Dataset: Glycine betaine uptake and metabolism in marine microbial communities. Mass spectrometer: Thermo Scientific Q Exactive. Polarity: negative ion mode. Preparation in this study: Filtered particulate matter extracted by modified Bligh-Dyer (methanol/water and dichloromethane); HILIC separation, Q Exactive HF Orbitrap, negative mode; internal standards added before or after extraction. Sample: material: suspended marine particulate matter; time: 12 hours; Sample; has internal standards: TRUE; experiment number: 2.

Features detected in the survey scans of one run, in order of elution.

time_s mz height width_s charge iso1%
292 133.0509 3.4e5 6 - -
292 111.0552 3.3e5 16 - -
294 74.9895 2.0e5 20 - -
295 60.9732 1.6e5 19 - -
295 194.0756 1.1e5 18 - -
296 60.8695 5.5e5 11 - -
297 205.1594 3.8e5 163 - -
297 124.0506 1.2e5 6 - -
298 72.9919 1.0e5 14 - -
299 121.0508 3.6e5 10 - -
299 92.0242 3.2e5 7 - -
299 147.0668 2.7e5 9 - -
299 122.0349 1.8e5 9 - -
300 186.0779 2.2e5 9 - -
300 157.0511 2.0e5 9 - -
300 239.1400 1.3e5 9 - -
300 60.9746 1.3e5 9 - -
300 144.0558 1.2e5 8 - -
300 357.0619 1.1e5 14 - -
300 560.8765 1.1e5 11 - -
301 150.0663 2.3e5 10 - -
301 61.0266 2.2e5 8 - -
302 114.9351 5.9e5 7 - -
302 131.0353 3.4e5 9 - -
302 120.0556 3.4e5 13 - -
302 118.0400 3.1e5 7 - -
302 171.0667 2.8e5 9 - -
302 117.0182 1.0e5 8 - -
302 239.1066 9.2e4 10 - -
303 60.9670 2.0e5 11 - -
304 132.0557 6.1e5 12 - -
304 60.9474 4.1e5 169 - -
304 61.0359 3.4e5 33 - -
304 107.0239 1.3e5 9 - -
304 162.0665 1.2e5 7 - -
304 89.0232 8.3e4 6 - -
305 173.0824 1.4e5 12 - -
305 76.9688 1.4e5 10 - -
305 189.0774 9.0e4 8 - -
306 227.9919 1.9e5 20 - -
308 294.9037 3.7e5 57 - -
308 114.9351 6.2e5 9 - -
308 80.9156 1.1e5 10 - -
309 100.9845 3.5e5 106 - -
310 129.0911 1.0e5 8 - -
311 132.0557 5.7e5 4 - -
311 91.0290 5.4e5 5 - -
311 145.0510 5.1e5 5 - -
311 82.0399 5.0e5 4 - -
311 92.0242 3.7e5 4 - -
311 82.0286 3.5e5 9 - -
311 105.0447 2.9e5 6 - -
311 121.0509 2.8e5 5 - -
311 214.0804 2.1e5 19 - -
311 171.0666 1.9e5 9 - -
311 99.0189 1.8e5 15 - -
311 560.8764 1.3e5 10 - -
312 61.0270 3.7e5 15 - -
312 68.0130 3.1e5 9 - -
312 61.0040 1.7e5 6 - -
312 117.0183 1.2e5 8 - -
313 400.8683 2.3e5 22 - -
313 61.9987 1.8e5 10 - -
313 227.2014 1.2e5 15 - -
316 261.0963 3.1e5 18 - -
317 61.0170 4.5e5 6 - -
318 60.9663 2.1e5 7 - -
318 129.0547 8.5e4 8 - -
321 61.0271 3.4e5 18 - -
321 72.9919 1.1e5 14 - -
322 114.9351 6.2e5 13 - -
322 166.9567 2.0e5 65 - -
322 268.9247 1.1e5 10 - -
322 146.0238 9.3e4 10 - -
322 112.9845 1.5e5 34 - -
323 60.8696 6.0e5 6 - -
323 154.0865 1.5e5 37 - -
325 60.9746 1.6e5 11 - -
325 281.2489 1.2e5 8 - -
325 105.9348 1.2e5 21 - -
325 144.9746 6.6e4 6 - -
326 60.9666 2.6e5 10 - -
326 227.9886 2.3e5 35 - -
327 146.9651 1.1e5 9 - -
328 95.0239 1.3e5 8 - -
328 92.0494 1.3e5 26 - -
329 61.0044 5.7e5 9 - -
329 117.0183 8.9e4 16 - -
330 199.0365 1.3e5 15 - -
331 71.0126 3.9e5 37 - -
331 152.0378 1.1e5 15 - -
332 135.0965 1.1e5 6 - -
332 146.0715 1.1e5 5 - -
333 180.0897 2.6e5 26 - -
333 76.9688 1.5e5 24 - -
333 111.0188 9.9e4 10 - -
335 213.0735 1.5e5 18 - -
337 180.0935 4.0e5 31 - -
338 60.9671 3.0e5 15 - -
339 178.0805 2.0e5 34 - -
339 187.0620 9.3e4 5 - -
340 120.0556 5.8e5 6 - -
340 105.0447 5.6e5 5 - -
340 133.0509 5.3e5 6 - -
340 121.0508 5.2e5 5 - -
340 171.0668 5.1e5 5 - -
340 134.0350 5.0e5 5 - -
340 131.0354 4.9e5 8 - -
340 157.0512 4.8e5 29 - -
340 130.0401 4.7e5 11 - -
340 118.0400 4.3e5 5 - -
340 186.0779 4.2e5 12 - -
340 163.0617 4.1e5 6 - -
340 148.0507 4.0e5 16 - -
340 147.0667 3.9e5 10 - -
340 111.0553 3.9e5 11 - -
340 136.0506 3.7e5 9 - -
340 150.0664 3.4e5 10 - -
340 122.0349 3.0e5 8 - -
340 175.0619 2.7e5 16 - -
340 114.0186 2.5e5 6 - -
340 134.0714 2.5e5 7 - -
340 162.0665 2.4e5 9 - -
340 161.0826 2.0e5 8 - -
340 125.0345 1.5e5 8 - -
340 93.0083 1.5e5 8 - -
340 61.0098 1.3e5 10 - -
341 146.0238 1.1e5 23 - -
341 141.0005 1.0e5 13 - -
342 61.0270 3.3e5 13 - -
342 129.0911 8.9e4 22 - -
343 90.9702 1.7e5 87 - -
344 114.9351 5.9e5 22 - -
344 560.8762 2.0e5 12 - -
344 227.2015 1.4e5 22 - -
344 105.9348 1.3e5 4 - -
344 115.0390 1.0e5 4 - -
345 135.9442 4.9e5 95 - -
345 60.9566 3.4e5 38 - -
345 96.0556 1.6e5 6 - -
346 227.9831 2.1e5 34 - -
346 112.9981 1.3e5 82 - -
347 82.0286 4.3e5 12 - -
347 136.0506 4.1e5 7 - -
347 159.0668 4.0e5 19 - -
347 68.0130 3.9e5 5 - -
347 105.0447 3.9e5 6 - -
347 123.0553 3.8e5 20 - -
347 110.0349 2.8e5 8 - -
347 124.0506 2.7e5 7 - -
347 107.0240 2.7e5 6 - -
347 99.0188 2.4e5 7 - -
347 95.0240 2.2e5 14 - -
347 108.0556 1.7e5 6 - -
347 189.0777 1.4e5 7 - -
347 100.0393 1.3e5 12 - -
352 76.9688 1.5e5 64 - -
353 114.9351 5.8e5 5 - -
353 172.0067 1.7e5 15 - -
354 60.9670 2.0e5 10 - -
356 135.0654 2.0e5 21 - -
358 146.0238 1.1e5 7 - -
359 183.9738 3.6e5 16 - -
360 239.1401 1.1e5 7 - -
361 61.0268 3.0e5 15 - -
361 61.0048 2.1e5 6 - -
361 71.0126 1.4e5 7 - -
362 118.0400 2.6e5 10 - -
363 87.0076 9.3e4 12 - -
364 175.0618 2.1e5 15 - -
365 91.0290 4.9e5 6 - -
366 154.0865 1.3e5 8 - -
366 129.0911 1.1e5 13 - -
368 82.0286 6.4e5 5 - -
368 66.0085 4.9e5 5 - -
368 163.0617 4.2e5 5 - -
368 133.0509 4.2e5 9 - -
368 150.0664 3.8e5 8 - -
368 99.0188 3.5e5 7 - -
368 65.9972 3.4e5 7 - -
368 124.0506 3.2e5 11 - -
368 147.0668 3.2e5 7 - -
368 138.0663 3.2e5 6 - -
368 186.0780 3.0e5 7 - -
368 177.0773 2.9e5 7 - -
368 198.0780 2.6e5 9 - -
368 189.0775 2.4e5 6 - -
368 114.0185 2.1e5 15 - -
368 172.0622 2.1e5 6 - -
368 146.0716 1.7e5 11 - -
368 96.0556 1.5e5 16 - -
368 165.0774 9.5e4 9 - -
369 60.9784 2.3e5 27 - -
369 92.0494 1.7e5 30 - -
369 112.9845 1.3e5 26 - -
369 188.0926 9.4e4 10 - -
369 114.9351 5.9e5 9 - -
369 68.0130 5.0e5 8 - -
369 134.0350 3.8e5 6 - -
369 111.0189 1.7e5 36 - -
